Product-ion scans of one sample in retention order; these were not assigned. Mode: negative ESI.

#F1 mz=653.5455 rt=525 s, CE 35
428.1633 100
520.1459 97
512.5892 93
623.0247 88
326.9232 85
107.8903 82
145.8804 81

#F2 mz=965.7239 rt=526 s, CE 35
425.2164 100
249.8494 98
741.5784 96
507.0212 96
277.2506 90
620.9098 89
213.9474 85
190.1444 85
124.9399 80
153.8579 69
109.9599 60
103.8644 60
108.0269 54
103.1317 52

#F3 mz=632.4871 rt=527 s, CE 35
356.2795 100
517.0471 21
117.1017 20
213.1015 18
162.8836 17
355.2774 17
123.0960 17
170.9342 17
148.0152 16
549.8877 16
107.1170 16

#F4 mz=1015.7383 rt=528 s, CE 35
669.1552 100
743.8702 99
292.1502 99
288.9027 97
763.0688 96
259.9373 95
257.0333 90
199.1008 87
134.0691 73
148.9955 71
107.9196 65
128.0819 63

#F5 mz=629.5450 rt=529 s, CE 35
426.7316 100
215.9604 94
383.1450 92
169.0686 89
424.3952 88
234.9793 82

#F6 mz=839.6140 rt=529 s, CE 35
670.8337 100
726.1345 100
268.9103 90
133.8343 88
207.0534 87
243.7736 87
417.8670 86
174.0293 76
102.8828 56

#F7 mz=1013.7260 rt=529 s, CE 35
970.7153 100
970.8146 10
544.2180 8
479.9338 8
443.1434 7
700.3654 7
974.2388 7
598.8302 7
283.1657 7
813.6520 7
914.8738 7
257.8485 6
149.1721 6
154.8649 5

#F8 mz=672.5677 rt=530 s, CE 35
672.5699 100
279.9550 98
472.4393 98
409.3476 97
206.8555 96
100.0549 91
591.3583 90
411.0314 84
246.0419 79
83.0696 79

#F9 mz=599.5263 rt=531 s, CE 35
463.2728 100
553.3202 62
592.4724 45
93.8681 43
311.0973 43
112.1338 39
205.9278 38
199.9644 35

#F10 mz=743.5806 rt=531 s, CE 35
697.3804 100
644.2054 57
523.0242 57
218.9485 50
109.0151 36
120.0983 35
83.8950 27
93.8723 26
94.0214 25
95.0733 24

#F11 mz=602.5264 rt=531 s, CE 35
602.5272 100
300.9011 56
182.2293 55
295.2445 52
295.6778 49
159.8727 47

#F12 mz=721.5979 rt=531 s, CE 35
721.6021 100
675.5638 84
104.9587 68
508.8775 68
425.3120 67
511.9909 57
260.9651 55
148.0500 53
172.0871 51

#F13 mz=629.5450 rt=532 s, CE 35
82.0876 100
390.7455 99
585.0312 95
105.0187 92
130.0092 90
333.7469 89
622.9525 86
603.5507 81
98.0320 80
328.7169 75

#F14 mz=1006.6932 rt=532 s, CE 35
970.7162 100
1006.6909 94
344.6857 21
362.7266 21
899.9488 20
283.3089 19
625.3541 19
293.9299 18
162.0158 14
145.1745 14
111.0401 14
104.9457 13

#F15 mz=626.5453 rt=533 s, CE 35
367.0951 100
80.9810 94
201.7879 90
301.1534 86
298.3236 77

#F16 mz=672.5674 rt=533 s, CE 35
672.5677 100
260.9557 58
582.0574 54
278.0899 53
402.3311 50
547.9733 50
490.6797 49
512.6212 48
620.0139 47
99.8944 46
87.9357 45
108.0370 44

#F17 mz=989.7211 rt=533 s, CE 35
944.7004 100
620.5984 6
782.6500 4
764.6354 3

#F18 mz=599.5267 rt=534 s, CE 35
463.2724 100
553.3185 38
307.2602 32
174.9551 30
92.0277 27
531.7201 24
281.0668 23
218.9655 23
128.0619 22

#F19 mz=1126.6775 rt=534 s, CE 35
944.6918 100
1066.7709 64
301.1099 54
275.7548 52
357.7043 52
767.1262 50
692.2569 48
326.3208 47
325.4008 42
128.0050 37
112.9850 37
131.1496 37
136.8528 37
119.9905 32

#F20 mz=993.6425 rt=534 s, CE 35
947.7080 100
911.1337 40
722.5344 36
319.2528 35
392.7176 35
430.0628 34
464.7887 34
320.7680 31
683.0013 31
628.8853 30
120.9764 29
173.8912 26
112.9851 25
104.9295 18

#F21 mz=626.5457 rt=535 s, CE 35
173.4020 100
173.4113 78
252.5929 18
162.5578 16
141.2153 15
134.8797 15
185.5290 15
102.8113 13
77.4770 13
149.4900 13

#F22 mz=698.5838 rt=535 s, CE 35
96.1168 100
99.9163 95
104.9970 95
389.4144 94
164.1048 93
272.7645 89

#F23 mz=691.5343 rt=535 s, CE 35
646.5307 100
628.5204 79
627.5135 4
112.9847 3
392.2325 3
672.8452 3

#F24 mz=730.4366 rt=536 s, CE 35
685.4382 100
553.3400 64
595.3875 56
463.2900 47
462.2876 31
552.3388 19
555.3178 7
594.3859 6
217.0274 6
115.9824 5
283.9410 5
202.1962 5
185.7791 5
245.9915 5

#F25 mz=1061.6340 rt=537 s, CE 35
112.9849 100
248.9589 56
785.2195 26
357.1126 21
366.1451 20
800.0934 20
565.0590 20
610.9566 19
175.8491 17
103.9365 12

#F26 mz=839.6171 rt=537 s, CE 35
703.5594 100
577.1572 59
564.2586 56
338.2824 54
335.1388 54
686.4058 53
143.1272 44
171.1780 43
132.0474 40
131.0423 38
99.8761 35

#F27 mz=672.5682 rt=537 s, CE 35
551.6163 100
395.7252 93
94.9658 92
290.1229 91
98.0750 90
100.1375 88
278.3277 85
105.1394 81
378.4659 79
256.7635 77
79.0947 76

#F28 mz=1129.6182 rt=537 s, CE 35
112.9848 100
248.9588 79
712.8306 31
624.1600 30
444.8563 29
606.7062 28
690.7021 27
637.4655 27
831.0389 27
413.9603 27
719.8725 25
260.0059 25
579.9703 25
139.0274 20

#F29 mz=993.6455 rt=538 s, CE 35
797.6509 100
112.9849 96
180.9720 22
168.0421 8
359.1556 5
104.9842 5
431.3731 5
194.0448 5
407.0175 5
283.8419 5
250.7153 4
129.9005 4
149.1293 4
144.1013 3

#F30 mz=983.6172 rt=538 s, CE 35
797.6505 100
102.9561 46
673.2621 21
628.8947 17
548.2040 17
273.9273 17
297.1890 16
174.9423 15
185.9051 14

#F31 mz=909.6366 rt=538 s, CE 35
96.9594 100
909.6398 91
732.5667 28
240.8755 26
531.6088 25
443.1071 25
299.2530 25
329.2030 24
212.1581 24
286.8183 24
287.2276 24
160.0517 21
201.1397 20
145.0113 18

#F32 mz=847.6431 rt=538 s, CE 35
797.6505 100
168.0419 13

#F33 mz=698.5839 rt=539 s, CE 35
147.3142 100
173.4015 95
173.4112 80
147.3241 51
147.2959 43
147.3050 43
147.3334 39
432.1901 28
147.2857 27
194.3196 27
603.4940 25
83.0528 22
97.7556 21
147.3422 20

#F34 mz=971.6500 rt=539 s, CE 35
158.9776 100
865.6195 53
130.9829 52
313.9799 37
285.1562 35
459.2093 35
339.6566 33
369.7633 32
171.8330 28
127.9194 22
104.9591 21

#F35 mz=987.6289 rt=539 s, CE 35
174.9551 100
146.9604 53
118.9655 7
941.7809 7
396.1839 3
523.3656 3

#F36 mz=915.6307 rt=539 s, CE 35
797.6506 100
102.9562 45
869.6008 13
645.9838 7
224.8829 7
284.9678 6
289.9551 6
168.0422 6
221.0435 6
211.7665 6
134.8205 5
128.0954 4
97.0428 4

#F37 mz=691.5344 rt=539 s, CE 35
646.5311 100
628.5208 91
628.5778 5
596.1763 5
627.5200 4
435.2186 4
567.8504 4
121.8999 4
581.0758 4
332.9170 4
565.5250 4
350.2208 4
392.2364 3
429.4060 3

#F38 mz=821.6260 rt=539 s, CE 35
771.6356 100
168.0419 10
322.1181 8
255.0394 7
505.4969 7
177.1358 6
679.6589 6
213.1667 6
99.0860 4
95.9255 4
89.0119 3

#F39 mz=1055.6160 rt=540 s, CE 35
174.9551 100
146.9602 35
242.9421 27
312.1585 6
299.0989 5
229.0178 5
362.2374 5
163.9444 5
128.9299 4

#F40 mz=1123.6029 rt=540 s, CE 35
174.9549 100
242.9419 45
310.9291 17
146.9603 16
668.4243 15
297.9180 15
789.2250 14
229.9312 13
321.2953 12
316.2633 12
308.8001 11
211.9587 10

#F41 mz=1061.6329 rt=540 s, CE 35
112.9849 100
248.9595 28
797.6505 20
180.9721 14
970.2619 10
574.5959 10
865.4595 9
179.0415 9
429.7750 9
105.0165 9
364.7976 8
201.9353 8
133.8954 7
117.0341 6

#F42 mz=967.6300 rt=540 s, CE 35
112.9848 100
771.6353 92
180.9719 21
466.7912 19
799.5056 18
223.8732 16
309.7080 15
224.0662 14
306.9091 14
246.2474 14
196.2407 13
219.7663 13
104.9555 9

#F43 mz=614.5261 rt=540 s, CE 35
173.4039 100
147.3105 61
147.2930 29
147.3304 27
147.3015 26
147.3209 25
147.3399 16
157.0394 15
168.3379 13
147.2841 12

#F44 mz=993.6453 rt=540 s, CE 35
797.6512 100
112.9849 99
180.9721 22
168.0424 9
857.6712 7
917.0972 5
897.0729 5
814.1141 5
270.1261 5
410.2088 5
650.5386 4
336.9442 4
292.0719 4
344.8651 4

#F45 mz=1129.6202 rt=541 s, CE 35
112.9848 100
248.9589 51
1028.2319 39
326.9070 35
233.9885 35
528.3197 34
442.1022 33
291.7820 33
180.9720 33
159.9668 27
149.0871 25
122.1350 23
155.9134 23
114.9074 21

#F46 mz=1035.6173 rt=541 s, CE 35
112.9849 100
875.2131 22
938.8453 22
648.6369 21
590.5750 18
193.9279 18
248.9580 17
336.6656 17
143.0142 14
121.0754 13

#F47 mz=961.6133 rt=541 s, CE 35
174.9550 100
146.9603 67
717.9044 11
576.1727 10
472.1894 9
219.2008 8
148.0257 7
118.9658 7
126.0049 7
122.0691 7
112.9810 6
104.9981 5

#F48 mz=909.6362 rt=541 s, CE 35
909.6376 100
96.9594 68
797.6512 43
96.9692 34
843.4532 29
398.3498 29
354.6507 28
842.7729 26
271.2065 23
254.1282 23
120.1093 18

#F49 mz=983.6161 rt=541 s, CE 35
797.6506 100
102.9562 52
771.6337 31
498.9827 28
170.9432 26
478.4894 26
636.1622 25
880.0676 24
514.7317 24
164.1186 23
481.0942 23
105.1003 14

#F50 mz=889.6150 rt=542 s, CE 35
771.6360 100
102.9561 87
866.4086 25
716.3759 23
344.2686 22
422.7912 20
278.2975 18
399.4912 18
197.8970 17
120.0101 15

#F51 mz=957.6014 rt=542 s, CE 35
771.6345 100
102.9562 58
911.6499 57
821.5818 29
877.7880 28
297.8211 24
469.8679 22
451.2711 21
201.9633 21
213.1213 21
174.2154 18
146.0774 17
144.9718 17

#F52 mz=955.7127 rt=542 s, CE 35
909.6463 100
777.5413 48
819.5811 19
423.7133 10
646.9373 7
540.3191 7
203.1570 7
327.2176 7
200.0114 6
105.8661 4
112.0525 4

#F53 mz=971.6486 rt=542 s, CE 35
607.7079 100
376.8466 92
932.0491 92
698.6566 90
599.8620 90
382.2722 88
408.0722 87
212.8240 82
190.0199 82
218.0306 79
130.9824 77

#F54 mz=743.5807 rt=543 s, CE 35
697.3793 100
725.1616 43
578.1193 41
285.8979 36
220.8051 31
126.0489 30
132.0892 29
133.9781 25
116.1205 22

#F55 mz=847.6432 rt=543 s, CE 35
797.6509 100
168.0420 19
801.6599 6
669.5651 3

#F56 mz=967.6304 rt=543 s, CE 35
112.9849 100
771.6356 87
180.9722 27
617.3099 6
562.1333 5
206.0607 5
242.1481 5
228.1297 5
186.2010 4
168.0438 4
122.0145 4
101.0500 3

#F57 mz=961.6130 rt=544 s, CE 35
174.9551 100
146.9603 46
118.9658 9
855.5892 6
601.7032 6
492.1284 5
334.8800 5
370.2645 5
306.9933 4
198.2489 4
276.8414 4
104.9478 3

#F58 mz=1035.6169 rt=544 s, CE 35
112.9849 100
248.9591 42
180.9719 22
771.6348 15
310.9919 14
948.1265 13
283.0580 13
621.2996 12
234.1633 12
167.9443 11
172.0641 9
104.9125 9

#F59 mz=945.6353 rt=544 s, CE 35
158.9775 100
287.8083 63
290.1099 59
284.2824 57
335.7820 56
572.3181 55
845.5155 55
101.9647 31
102.9154 31

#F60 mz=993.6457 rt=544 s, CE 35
112.9849 100
797.6508 94
914.9568 18
755.6399 14
792.2520 13
631.8095 13
269.8401 12
314.9653 12
227.2897 11
157.9774 11
180.9718 11
168.0422 10
122.9457 9
115.9367 7

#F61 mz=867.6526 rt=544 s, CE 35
821.5815 100
244.8872 16
247.2897 15
168.8441 13
132.0070 13
178.0875 13
175.0507 12
104.8805 9

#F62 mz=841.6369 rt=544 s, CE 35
795.5595 100
777.5460 42
705.4966 22
474.7280 7
226.9778 7
147.1102 7
159.0338 7
103.8791 5
91.0879 4

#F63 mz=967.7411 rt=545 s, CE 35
112.9849 100
771.6354 83
180.9720 19
738.8466 6
451.3575 5
579.2595 5
168.0426 5
358.3127 5
174.1444 5
128.8252 3
132.1649 3
121.8883 3

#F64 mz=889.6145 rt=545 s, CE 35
771.6357 100
102.9561 63
392.4247 19
284.8469 18
472.8063 17
453.6544 17
369.1724 16
216.7922 16
256.1946 15
155.0365 15
136.9156 14

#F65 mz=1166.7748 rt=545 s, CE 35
174.9552 100
1120.7643 99
557.7174 65
702.1422 63
576.8205 62
926.1962 56
509.2589 54
471.5081 53
423.3271 52
193.7819 48
295.9145 46
250.8650 45
202.0466 44
145.1464 39

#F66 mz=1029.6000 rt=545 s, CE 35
174.9550 100
146.9602 39
1012.5204 14
723.2404 12
220.9631 12
251.8669 12
317.3473 10
174.9086 10
129.0848 8

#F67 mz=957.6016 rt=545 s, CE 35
911.6503 100
771.6347 94
102.9561 51
847.0176 42
364.1334 36
507.5523 35
215.0755 35
256.1350 30
183.0654 29
107.0205 24
129.1124 22
113.0706 22
102.1378 22
113.0660 19

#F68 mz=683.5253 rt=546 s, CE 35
505.3184 100
637.4149 44

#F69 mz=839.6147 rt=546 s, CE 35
703.5585 100
702.5611 93
556.9065 90
262.8386 80
375.1401 79
235.7425 71
211.8281 66

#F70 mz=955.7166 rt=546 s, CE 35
909.6459 100
777.5415 53
819.5808 44
891.6234 15
738.4382 14
621.6517 12
232.1281 12
581.8279 12
378.4322 12
952.4742 11
795.4496 11
690.5018 11
340.7308 11
338.2206 10

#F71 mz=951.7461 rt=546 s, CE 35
674.2871 100
486.0704 94
654.8879 94
709.5993 90
378.8839 90
255.7946 89
281.0320 80
245.9937 80
214.1360 79
671.7296 78
136.9309 66
124.9461 64
105.0010 59
96.9594 46

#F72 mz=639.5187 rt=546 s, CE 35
309.7059 100
101.9577 100
134.8772 99
135.9691 99
123.9818 93
629.3606 93
268.9984 91
220.1045 84

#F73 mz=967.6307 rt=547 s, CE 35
771.6361 100
112.9849 86
180.9719 27
951.1886 19
731.9711 19
891.8751 17
609.0075 16
225.9921 15
253.8456 14
310.3411 14
172.8191 14
343.0018 14
323.3744 13
222.2249 13

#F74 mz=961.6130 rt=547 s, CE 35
174.9549 100
146.9602 67
948.1895 18
689.8980 18
344.3504 17
567.8887 16
236.2082 16
198.8122 16
278.8007 15
176.9579 14
114.9010 13

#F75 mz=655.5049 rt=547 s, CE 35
526.2055 100
208.8586 99
519.6570 99
249.1169 94
321.9457 94
95.0543 87
407.1003 86
106.9046 85

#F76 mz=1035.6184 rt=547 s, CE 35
112.9849 100
613.8835 50
104.9150 47
171.8974 46
183.2052 45
180.9715 43
163.1429 41

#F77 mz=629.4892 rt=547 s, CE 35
522.1886 100
240.0900 96
146.0839 95
121.0766 90
131.8490 89

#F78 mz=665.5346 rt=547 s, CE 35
229.8022 100
234.9324 94
272.0244 84
654.6681 82
322.0742 79
269.8626 78
634.0250 75

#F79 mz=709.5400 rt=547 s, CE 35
112.9854 100
361.9502 51
264.7775 51
267.7915 45
481.6651 41
184.9321 40

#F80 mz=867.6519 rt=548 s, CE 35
821.5830 100
330.7383 21
545.7916 21
459.0800 20
283.9180 20
272.1472 19
268.1277 18
104.9274 16
184.1562 16
128.0786 15
145.0856 14
136.0567 13

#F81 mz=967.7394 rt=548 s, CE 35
112.9849 100
771.6335 83
388.2290 31
180.9715 31
706.6245 30
255.2320 28
529.1934 27
198.1194 27
496.1407 26
104.8546 18
113.9517 17
112.9887 16
112.1164 16

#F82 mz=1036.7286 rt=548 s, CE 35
681.8508 100
427.7712 84
888.9890 84
224.0758 73
265.0289 73
200.0718 70
235.9819 68
181.1433 67
134.0785 63
153.9399 59
153.9603 59
159.8583 58
149.9660 56
143.1035 52

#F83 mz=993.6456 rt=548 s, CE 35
112.9849 100
797.6500 75
947.7217 23
180.9717 15
209.1161 14
514.5931 13
427.6585 12
227.2538 12
215.8778 12
321.2652 11
115.9428 9

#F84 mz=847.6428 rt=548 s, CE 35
797.6506 100
168.0420 14
669.5655 10
801.6569 5
627.5174 4
829.5551 3
596.2686 3
267.1947 3

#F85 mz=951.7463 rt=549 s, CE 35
855.2878 100
338.7202 98
687.4781 94
255.7790 93
181.0620 91
239.8590 85
507.4180 84
302.0399 83
332.0368 80
282.0592 80
130.0630 79
305.0271 77
152.9107 73
120.9558 54

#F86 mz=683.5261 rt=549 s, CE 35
505.3182 100
637.4147 49

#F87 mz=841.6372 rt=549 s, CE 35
795.5602 100
777.5461 49
705.4981 31
755.2692 12
569.2923 11
688.4851 10
131.0280 7
160.7968 7
124.1370 6
125.1402 6
109.8904 6
116.8780 6
113.9191 6
94.0989 5

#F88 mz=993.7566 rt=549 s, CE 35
112.9849 100
797.6519 86
281.2469 36
947.7162 33
640.1475 16
180.9723 14
215.0315 13
251.0126 13
211.9338 12
213.2097 11
163.1778 10

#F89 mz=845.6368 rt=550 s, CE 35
845.6430 100
455.7168 67
399.3767 59
719.7797 55
223.2630 54
520.3325 54
314.2582 50
189.2139 47
160.1037 44
183.7773 44
98.9389 27

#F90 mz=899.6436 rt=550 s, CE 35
771.6368 100
112.9848 83
842.3469 36
671.2203 35
640.2599 34
841.6530 34
461.8180 34
338.1796 31
548.5046 30
393.8157 28
239.1157 27
280.9308 27
275.8067 25
176.8402 23

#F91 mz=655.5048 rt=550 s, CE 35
636.8375 100
560.2020 99
202.7956 98
118.0143 93
103.0548 92
267.2374 87
96.9667 85

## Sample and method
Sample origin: Homo sapiens
Acquired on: Obitrap ID-X Tribrid
Method: HILIC, negative ESI, metabolomics
Decomposition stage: Fresh
Clinical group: deceased body donor
Time: 2-10 days (fresh, pre-placement)
Material: tibial bone
Dataset: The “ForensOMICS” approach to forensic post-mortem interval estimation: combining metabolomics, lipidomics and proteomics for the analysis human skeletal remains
